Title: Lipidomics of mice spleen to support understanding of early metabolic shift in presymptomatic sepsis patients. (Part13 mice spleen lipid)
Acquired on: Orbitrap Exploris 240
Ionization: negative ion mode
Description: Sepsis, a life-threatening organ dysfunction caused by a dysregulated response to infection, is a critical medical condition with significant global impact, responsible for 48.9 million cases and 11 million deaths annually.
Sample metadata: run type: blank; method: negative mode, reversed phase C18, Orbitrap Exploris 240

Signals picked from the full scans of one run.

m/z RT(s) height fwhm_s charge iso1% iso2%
218.817 237 2.4e5 5 - - -
201.802 237 2.3e5 5 - - -
521.082 237 2.3e5 5 1 50 35
721.149 237 2.1e5 3 - - -
745.117 237 1.7e5 3 1 54 45
373.045 237 1.6e5 5 1 25 -
273.827 237 1.6e5 5 - - -
492.109 237 1.6e5 9 1 27 77
231.917 237 1.5e5 18 - - -
275.824 237 1.5e5 5 - - -
240.059 237 1.4e5 5 - - -
371.066 237 1.1e5 4 - - -
215.868 238 4.2e5 34 - - -
221.025 238 3.9e5 37 - - -
783.114 238 3.8e5 4 1 73 44
831.094 238 3.3e5 6 1 70 41
791.123 238 1.1e5 3 1 72 -
346.018 238 1.1e5 9 - - -
229.920 239 2.4e5 31 - - -
850.017 239 2.3e5 3 1 63 67
261.892 239 2.0e5 11 - - -
502.137 239 1.9e5 34 1 26 -
219.845 239 6.2e5 37 - - -
221.842 239 4.2e5 37 - - -
841.987 239 1.9e5 4 1 69 -
839.990 239 1.7e5 4 1 77 -
263.889 239 1.3e5 32 - - -
512.166 239 1.1e5 26 - - -
416.074 240 1.1e5 17 - - -
671.098 242 6.5e5 3 1 61 44
797.125 242 1.6e5 4 1 78 -
875.143 242 1.3e5 5 1 73 56
975.973 242 1.2e5 7 1 68 53
748.146 243 1.1e6 5 1 54 46
444.105 243 1.0e6 5 1 25 95
731.066 243 9.6e5 3 1 71 55
803.102 243 9.0e5 5 1 73 69
641.107 243 8.9e5 3 1 53 34
505.051 243 7.0e5 4 1 43 33
667.141 243 5.7e5 4 1 59 38
849.110 243 3.0e5 4 1 75 58
454.134 243 2.6e5 3 1 20 62
219.892 243 2.6e5 7 - - -
744.136 243 2.4e5 5 - - -
821.116 243 2.4e5 3 1 64 79
745.137 243 2.2e5 4 - - -
412.192 243 2.2e5 5 1 42 -
743.139 243 1.8e5 4 - - -
746.135 243 1.7e5 4 - - -
520.104 243 1.6e5 4 - - -
447.064 243 1.4e5 3 - - -
504.115 243 1.2e5 4 - - -
984.005 243 1.2e5 3 1 55 70
402.163 243 1.2e5 5 - - -
495.221 243 1.1e5 5 - - -
242.898 243 1.1e5 13 - - -
755.115 244 1.1e6 6 1 56 46
725.122 244 7.0e5 14 1 47 -
685.151 244 5.3e5 5 1 63 49
448.099 244 3.7e5 5 1 24 -
221.889 244 2.4e5 11 - - -
711.148 244 1.8e5 4 1 61 63
383.189 244 1.5e5 4 - - -
782.074 244 1.1e5 5 1 61 -
506.114 244 1.1e5 4 - - -
814.010 245 1.5e5 3 1 46 -
655.159 246 6.5e5 7 1 58 40
731.156 246 2.8e5 5 1 68 53
629.247 246 1.1e5 3 - - -
922.077 247 2.8e5 4 1 71 87
341.049 247 2.2e5 37 - - -
903.151 247 1.7e5 5 1 80 54
868.049 247 1.4e5 5 1 66 92
846.010 247 1.4e5 4 - - -
947.180 247 1.1e5 5 1 75 64
812.033 248 9.4e5 4 1 44 27
510.197 248 5.3e5 4 1 29 58
546.174 248 5.2e5 5 1 26 86
719.149 248 2.7e5 5 1 61 -
593.122 248 2.4e5 5 - - -
445.085 248 1.7e5 18 - - -
594.122 248 1.6e5 5 - - -
645.130 248 1.5e5 12 - - -
841.072 248 1.4e5 5 1 72 55
935.107 248 1.4e5 7 1 79 50
431.032 248 6.1e5 4 1 31 25
521.082 248 3.6e5 5 1 54 29
461.116 248 2.4e5 5 1 47 25
816.074 248 2.1e5 6 1 71 -
550.167 248 1.7e5 4 - - -
833.039 248 1.1e5 5 - - -
669.118 248 1.1e5 4 - - -
831.041 249 1.3e5 3 - - -
745.117 250 6.3e5 4 1 65 50
655.068 250 2.3e5 4 1 50 44
723.147 250 1.7e5 5 1 42 -
799.038 250 1.4e5 5 - - -
647.128 250 1.1e5 12 - - -
249.978 250 9.9e5 3 - - -
235.926 250 9.3e5 3 - - -
239.949 250 5.8e5 3 - - -
225.897 250 5.2e5 3 - - -
754.080 250 5.2e5 3 1 67 79
1292.262 250 4.7e5 3 1 82 57
711.161 250 4.2e5 4 1 45 46
772.135 250 4.1e5 4 1 50 82
845.037 250 4.0e5 3 1 59 -
519.103 250 3.9e5 5 1 54 29
352.853 250 3.8e5 3 - - -
782.161 250 3.8e5 3 - - -
844.035 250 3.5e5 3 - - -
1290.263 250 3.4e5 3 1 86 -
1300.292 250 3.3e5 3 1 91 100
783.161 250 3.1e5 3 1 58 31
859.111 250 2.7e5 5 1 66 60
834.004 250 2.4e5 5 1 64 94
203.087 250 2.3e5 11 - - -
781.092 250 2.2e5 4 1 57 62
785.099 250 2.0e5 3 - - -
667.194 250 2.0e5 4 1 59 30
766.110 250 1.8e5 3 - - -
205.988 250 1.8e5 3 - - -
227.894 250 1.7e5 3 - - -
231.932 250 1.7e5 3 - - -
229.874 250 1.7e5 22 - - -
753.207 250 1.7e5 4 1 39 -
800.033 250 1.7e5 5 1 51 59
798.034 250 1.6e5 5 - - -
815.081 250 1.5e5 5 - - -
826.064 250 1.4e5 3 - - -
1362.276 250 1.3e5 3 1 83 -
764.104 250 1.2e5 3 1 63 -
239.903 250 1.2e5 8 - - -
241.946 250 1.2e5 5 - - -
807.144 250 1.1e5 4 - - -
550.798 250 1.1e5 8 - - -
1350.246 250 1.1e5 4 1 78 109
740.020 251 1.2e6 4 1 48 56
738.023 251 1.1e6 4 1 53 -
744.048 251 6.3e5 7 1 59 98
727.122 251 2.5e5 16 - - -
771.058 251 2.5e5 5 1 44 73
763.027 251 1.1e5 4 - - -
803.103 252 4.2e5 5 1 76 77
734.018 252 3.4e5 12 1 57 107
975.972 252 1.1e5 3 1 62 48
669.119 256 1.1e5 6 - - -
829.095 256 1.3e5 5 - - -
894.063 256 1.1e5 4 1 83 80
846.009 256 1.1e5 6 1 49 -
595.100 257 1.2e5 5 - - -
257.819 259 1.8e5 37 - - -
859.112 259 1.2e5 5 - - -
692.007 259 1.1e5 4 1 44 -
834.005 260 4.9e5 5 1 78 101
815.081 260 3.0e5 4 1 76 71
844.036 260 2.6e5 4 1 78 55
804.014 260 1.1e5 11 - - -
879.038 262 1.1e5 7 - - -
789.144 262 5.5e5 7 - - -
930.060 262 4.0e5 7 - - -
940.089 262 3.3e5 6 - - -
849.111 262 2.9e5 5 1 56 58
939.091 262 2.5e5 7 - - -
878.141 262 1.8e5 4 - - -
910.969 262 1.8e5 6 - - -
779.115 262 1.6e5 8 - - -
937.014 262 1.5e5 7 1 72 102
963.992 262 1.1e5 7 - - -
934.065 263 3.0e5 7 1 73 61
731.066 263 2.7e5 5 1 57 53
973.969 263 1.8e5 5 1 63 100
792.143 263 1.6e5 7 - - -
823.066 263 1.2e5 3 - - -
461.116 263 2.3e5 6 1 49 -
932.059 263 2.2e5 6 - - -
912.015 263 1.9e5 7 1 81 -
781.114 263 1.6e5 7 1 69 -
974.024 263 1.4e5 6 1 69 -
964.993 263 1.3e5 5 - - -
903.980 264 9.9e5 7 1 82 -
941.087 264 1.8e5 6 1 55 -
780.116 264 1.7e5 6 - - -
965.993 264 1.3e5 7 - - -
910.109 264 1.2e5 5 - - -
977.969 264 1.1e5 4 - - -
938.089 265 3.5e5 7 - - -
931.060 265 2.2e5 7 - - -
869.009 265 1.9e5 6 1 62 109
879.118 265 1.4e5 7 1 83 -
857.130 265 1.2e5 3 1 80 -
948.118 265 1.1e5 6 - - -
799.136 265 5.3e5 8 - - -
791.143 265 3.5e5 7 - - -
928.983 265 1.6e5 7 1 50 -
787.146 265 1.3e5 7 - - -
797.126 266 7.3e5 9 1 53 -
888.011 266 5.7e5 9 1 56 48
886.013 266 4.3e5 10 1 62 -
790.144 266 3.8e5 8 - - -
